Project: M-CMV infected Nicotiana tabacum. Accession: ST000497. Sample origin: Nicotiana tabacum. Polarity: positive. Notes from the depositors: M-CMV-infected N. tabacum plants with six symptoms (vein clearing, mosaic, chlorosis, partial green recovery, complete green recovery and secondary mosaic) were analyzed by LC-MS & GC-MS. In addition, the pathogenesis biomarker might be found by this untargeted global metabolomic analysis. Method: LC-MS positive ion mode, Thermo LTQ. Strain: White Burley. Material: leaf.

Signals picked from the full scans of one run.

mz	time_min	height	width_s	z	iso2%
365.1	2.64	2.7e4	2	-	-
558.0	2.64	2.7e4	2	-	-
436.8	2.64	2.6e4	2	-	-
426.1	2.64	2.5e4	2	-	-
435.6	2.64	2.0e4	3	-	-
468.8	2.64	1.8e4	3	-	-
338.9	2.64	1.5e4	2	-	-
536.2	2.64	1.4e4	9	-	-
428.1	2.64	1.4e4	2	-	-
431.3	2.64	1.3e4	2	-	-
582.4	2.64	1.2e4	3	1	-
449.1	2.64	1.2e4	2	-	-
243.2	2.64	1.1e4	4	-	-
461.1	2.64	1.1e4	2	-	-
190.2	2.65	4.8e4	2	-	-
573.2	2.65	2.0e4	1	-	-
324.2	2.65	2.0e4	4	-	-
448.2	2.65	1.7e4	3	-	-
557.0	2.65	1.6e4	2	-	-
441.1	2.65	1.6e4	2	-	-
364.4	2.65	1.4e4	4	-	-
435.9	2.65	1.4e4	3	-	-
474.3	2.65	1.0e4	2	-	-
439.2	2.65	4.0e4	2	-	-
351.8	2.65	3.9e4	2	-	-
434.2	2.65	2.9e4	3	1	-
575.9	2.65	2.6e4	4	-	-
373.8	2.65	2.3e4	2	-	-
440.4	2.65	2.2e4	3	-	-
329.3	2.65	2.2e4	2	-	-
577.2	2.65	2.0e4	1	-	-
443.0	2.65	1.7e4	3	-	-
597.9	2.65	1.6e4	3	-	-
328.1	2.65	1.0e4	2	-	-
574.1	2.66	6.2e4	3	-	-
291.2	2.66	5.9e4	2	-	-
590.1	2.66	3.7e4	2	-	-
774.8	2.66	2.5e4	2	1	-
245.2	2.66	2.2e4	2	-	-
599.0	2.66	1.9e4	2	-	-
433.3	2.66	1.7e4	3	-	-
381.3	2.66	1.5e4	3	-	-
382.5	2.66	1.5e4	3	-	-
726.1	2.66	1.3e4	4	-	-
641.7	2.66	1.1e4	3	-	-
257.9	2.67	5.2e4	2	-	-
621.7	2.67	4.2e4	2	-	-
575.1	2.67	3.8e4	2	-	-
605.1	2.67	3.7e4	2	-	-
216.1	2.67	3.2e4	3	-	-
596.3	2.67	2.9e4	2	-	-
610.1	2.67	2.4e4	3	-	-
413.2	2.67	2.4e4	2	-	-
453.3	2.67	2.3e4	2	-	-
259.1	2.67	2.2e4	3	-	-
387.1	2.67	2.2e4	3	-	-
484.0	2.67	2.1e4	7	-	-
422.3	2.67	2.1e4	3	-	-
468.1	2.67	1.7e4	2	-	-
408.3	2.67	1.7e4	2	-	-
318.3	2.67	1.7e4	3	-	-
269.1	2.67	1.5e4	5	-	-
388.1	2.67	1.5e4	10	-	-
630.8	2.67	1.5e4	3	1	-
423.1	2.67	1.3e4	3	-	-
612.2	2.67	1.3e4	2	-	-
457.7	2.67	1.3e4	3	-	-
464.1	2.67	1.1e4	4	-	-
625.4	2.67	1.1e4	2	-	-
506.5	2.67	1.1e4	3	-	-
603.4	2.67	1.1e4	2	-	-
596.9	2.67	4.4e4	3	-	-
217.1	2.67	3.6e4	17	-	-
628.3	2.67	3.2e4	2	1	-
384.3	2.67	2.9e4	3	-	-
834.1	2.67	2.7e4	1	1	-
223.1	2.67	2.4e4	4	-	-
594.4	2.67	2.3e4	2	1	-
268.0	2.67	2.2e4	3	-	-
611.1	2.67	1.8e4	3	-	-
569.1	2.67	1.7e4	2	-	-
456.4	2.67	1.7e4	2	-	-
613.2	2.67	1.5e4	3	1	-
630.4	2.67	1.5e4	3	-	-
110.1	2.67	1.3e4	3	-	-
319.1	2.67	1.1e4	2	-	-
547.1	2.67	1.1e4	2	-	-
206.2	2.68	5.5e4	2	-	-
244.7	2.68	3.4e4	2	-	-
257.4	2.68	1.8e4	3	-	-
315.3	2.68	1.7e4	3	-	-
458.3	2.68	1.3e4	1	-	-
617.0	2.68	1.3e4	2	-	-
598.5	2.68	1.2e4	4	-	-
572.4	2.68	1.2e4	4	-	-
604.6	2.68	1.2e4	4	-	-
375.3	2.68	1.2e4	2	-	-
626.3	2.68	1.2e4	4	-	-
485.1	2.68	1.1e4	2	-	-
320.2	2.68	1.0e4	8	-	-
335.1	2.68	1.0e4	7	-	-
183.2	2.68	3.0e4	7	-	-
316.1	2.68	2.7e4	2	-	-
302.1	2.68	2.3e4	4	-	-
284.4	2.68	1.6e4	2	-	-
454.3	2.68	1.1e4	3	-	-
567.5	2.69	1.2e4	3	-	-
295.9	2.70	3.6e4	10	-	-
174.1	2.70	2.6e4	5	-	-
191.1	2.70	2.4e4	5	-	-
149.1	2.70	2.4e4	6	-	-
334.1	2.70	4.3e4	2	-	-
333.0	2.70	4.3e4	3	-	-
499.2	2.70	3.9e4	2	-	-
484.0	2.70	2.3e4	8	-	-
336.2	2.70	1.6e4	2	-	-
407.3	2.70	1.5e4	5	-	-
702.1	2.70	1.5e4	1	1	-
444.5	2.70	1.2e4	4	-	-
357.2	2.71	3.9e4	4	-	-
245.2	2.71	1.2e4	3	-	-
357.5	2.72	3.6e4	3	-	-
194.0	2.72	2.0e4	4	-	-
212.1	2.72	1.9e4	5	-	-
386.1	2.72	1.8e4	4	-	-
106.9	2.72	1.4e4	6	-	-
140.1	2.72	1.0e4	30	-	-
119.0	2.73	2.3e4	5	-	-
294.8	2.73	2.0e4	6	-	-
80.2	2.73	1.9e4	5	-	-
465.3	2.73	1.6e4	2	-	-
158.1	2.73	1.5e4	5	-	-
235.2	2.73	1.5e4	6	-	-
403.3	2.73	2.1e4	2	-	-
838.5	2.73	2.0e4	2	1	17
405.5	2.73	1.2e4	6	-	-
85.0	2.74	3.4e4	5	-	-
295.3	2.74	3.0e4	5	-	-
236.1	2.74	1.6e4	5	-	-
156.1	2.74	1.2e4	4	-	-
239.1	2.74	1.2e4	5	-	-
721.4	2.74	1.1e4	3	-	-
190.1	2.75	4.5e4	2	-	-
210.0	2.75	3.6e4	6	-	-
189.1	2.75	1.3e4	5	-	-
725.3	2.75	1.3e4	4	-	-
177.1	2.75	1.0e4	6	-	-
377.3	2.76	3.2e4	2	-	-
303.4	2.76	2.5e4	4	-	-
378.4	2.76	2.4e4	2	-	-
468.4	2.76	1.3e4	2	-	-
379.4	2.76	1.1e4	2	-	-
272.3	2.76	3.0e4	2	-	-
498.2	2.76	2.7e4	3	-	-
260.0	2.76	1.6e4	5	-	-
501.1	2.76	1.4e4	1	1	-
488.3	2.76	1.1e4	5	-	-
583.0	2.77	4.0e4	2	-	-
333.1	2.77	3.2e4	2	-	-
415.4	2.77	2.4e4	2	-	-
330.6	2.77	2.0e4	2	-	-
232.8	2.77	1.9e4	3	-	-
653.9	2.77	1.7e4	2	-	-
441.2	2.77	1.5e4	4	-	-
640.7	2.77	1.5e4	3	-	-
620.0	2.77	1.4e4	2	-	-
369.0	2.77	1.3e4	2	-	-
660.3	2.77	1.3e4	2	-	-
469.4	2.77	1.2e4	4	-	-
510.4	2.77	1.2e4	2	-	-
381.7	2.77	1.1e4	3	-	-
686.4	2.77	1.0e4	3	-	-
851.8	2.77	5.5e4	2	1	-
233.7	2.77	4.4e4	3	-	-
480.0	2.77	4.3e4	2	1	26
590.0	2.77	3.4e4	2	-	-
230.1	2.77	3.3e4	3	-	-
589.5	2.77	2.9e4	2	-	-
351.1	2.77	2.6e4	3	-	-
154.2	2.77	2.5e4	2	-	-
306.1	2.77	2.2e4	3	-	-
332.1	2.77	1.7e4	4	-	-
334.1	2.77	1.7e4	3	-	-
866.8	2.77	1.6e4	3	-	-
352.1	2.77	1.5e4	7	-	-
653.0	2.77	1.5e4	4	-	-
384.3	2.77	1.5e4	4	-	-
618.2	2.77	1.4e4	2	-	-
421.1	2.77	1.3e4	4	-	-
849.8	2.78	4.0e4	2	-	-
331.2	2.78	3.6e4	4	-	-
853.9	2.78	3.5e4	3	-	-
350.2	2.78	2.9e4	3	-	-
284.1	2.78	2.8e4	2	-	-
230.7	2.78	2.5e4	3	-	-
420.8	2.78	2.4e4	3	-	-
486.0	2.78	2.0e4	2	-	-
656.1	2.78	1.6e4	2	-	-
385.0	2.78	1.5e4	3	-	-
834.6	2.78	1.4e4	1	-	-
